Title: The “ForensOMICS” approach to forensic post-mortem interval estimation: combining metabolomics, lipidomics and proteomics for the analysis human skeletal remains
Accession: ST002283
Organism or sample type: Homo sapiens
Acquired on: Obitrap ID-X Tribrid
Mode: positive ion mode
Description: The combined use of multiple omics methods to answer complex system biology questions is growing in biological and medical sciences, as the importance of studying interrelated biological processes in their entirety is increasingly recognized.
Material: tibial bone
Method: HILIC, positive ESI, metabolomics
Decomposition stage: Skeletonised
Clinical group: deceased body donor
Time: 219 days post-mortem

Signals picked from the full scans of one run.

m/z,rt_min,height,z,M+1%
707.492,1.63,9.0e4,-,-
607.390,1.63,7.0e4,-,-
782.083,1.63,6.7e4,-,-
926.685,1.63,6.5e4,1,89
956.208,1.63,6.3e4,2,96
737.500,1.63,5.2e4,-,-
720.872,1.63,5.1e4,-,-
547.508,1.63,4.9e4,-,-
762.555,1.63,4.7e4,-,-
305.156,1.63,4.6e4,-,-
950.633,1.63,4.5e4,-,-
980.276,1.63,4.4e4,-,-
754.409,1.63,3.8e4,-,-
506.387,1.64,2.1e5,1,32
604.788,1.64,1.2e5,-,-
682.177,1.64,9.8e4,-,-
898.166,1.64,9.2e4,-,-
519.375,1.64,7.5e4,-,-
623.384,1.64,7.0e4,-,-
518.371,1.64,5.1e4,-,-
710.382,1.64,5.1e4,-,-
662.496,1.65,7.1e4,-,-
605.124,1.65,5.1e4,-,-
736.541,1.66,2.7e5,-,-
638.518,1.66,2.5e5,1,49
814.659,1.66,2.5e5,1,76
858.686,1.66,2.5e5,-,-
594.492,1.66,2.0e5,-,-
711.519,1.66,2.0e5,-,-
522.435,1.66,1.9e5,-,-
580.477,1.66,1.6e5,-,-
624.503,1.66,1.5e5,-,-
839.622,1.66,1.5e5,1,50
868.643,1.66,1.3e5,-,-
643.483,1.66,1.2e5,3,69
727.610,1.66,1.2e5,-,-
701.408,1.66,1.0e5,-,-
536.451,1.66,1.0e5,-,-
764.569,1.66,9.6e4,-,-
781.582,1.66,8.6e4,-,-
623.801,1.66,8.5e4,-,-
663.162,1.66,6.5e4,-,-
672.833,1.66,6.2e4,-,-
580.513,1.67,2.7e5,1,33
610.487,1.67,2.7e5,-,-
682.580,1.67,2.1e5,-,-
810.601,1.67,2.0e5,2,63
308.043,1.67,1.9e5,-,-
712.555,1.67,1.8e5,-,-
419.036,1.67,1.7e5,-,-
473.317,1.67,1.6e5,-,-
550.466,1.67,1.6e5,-,-
828.675,1.67,1.4e5,-,-
902.714,1.67,1.3e5,-,-
461.419,1.67,1.1e5,-,-
701.854,1.67,1.0e5,-,-
784.649,1.67,9.6e4,-,-
492.426,1.67,8.7e4,-,-
777.541,1.69,2.5e5,-,-
361.221,1.69,2.4e5,-,-
526.457,1.69,2.4e5,-,-
624.457,1.69,2.4e5,-,-
668.530,1.69,2.3e5,-,-
441.354,1.69,2.3e5,-,-
478.445,1.69,2.3e5,-,-
536.487,1.69,2.2e5,-,-
477.413,1.69,2.0e5,-,-
799.555,1.69,2.0e5,-,-
674.460,1.69,1.9e5,-,-
932.721,1.69,1.9e5,1,58
403.232,1.69,1.8e5,-,-
599.378,1.69,1.8e5,-,-
478.410,1.69,1.8e5,-,-
731.455,1.69,1.7e5,-,-
491.429,1.69,1.6e5,-,-
279.158,1.69,1.6e5,-,-
378.321,1.69,1.5e5,-,-
756.580,1.69,1.5e5,-,-
251.980,1.69,1.4e5,-,-
524.415,1.69,1.3e5,-,-
479.448,1.69,1.3e5,-,-
653.484,1.69,1.2e5,-,-
510.399,1.69,1.2e5,-,-
392.336,1.69,1.2e5,-,-
425.377,1.69,1.1e5,-,-
371.315,1.69,1.1e5,-,-
687.508,1.69,9.6e4,-,-
577.446,1.69,8.9e4,-,-
406.279,1.69,8.8e4,-,-
389.362,1.70,2.8e5,-,-
406.388,1.70,2.1e5,-,-
463.398,1.70,2.0e5,-,-
449.383,1.70,1.6e5,-,-
369.124,1.70,1.5e5,-,-
422.347,1.70,1.4e5,-,-
802.622,1.70,1.4e5,-,-
305.247,1.70,1.3e5,-,-
611.491,1.70,9.3e4,-,-
441.371,1.70,5.7e4,-,-
228.195,1.71,1.9e5,-,-
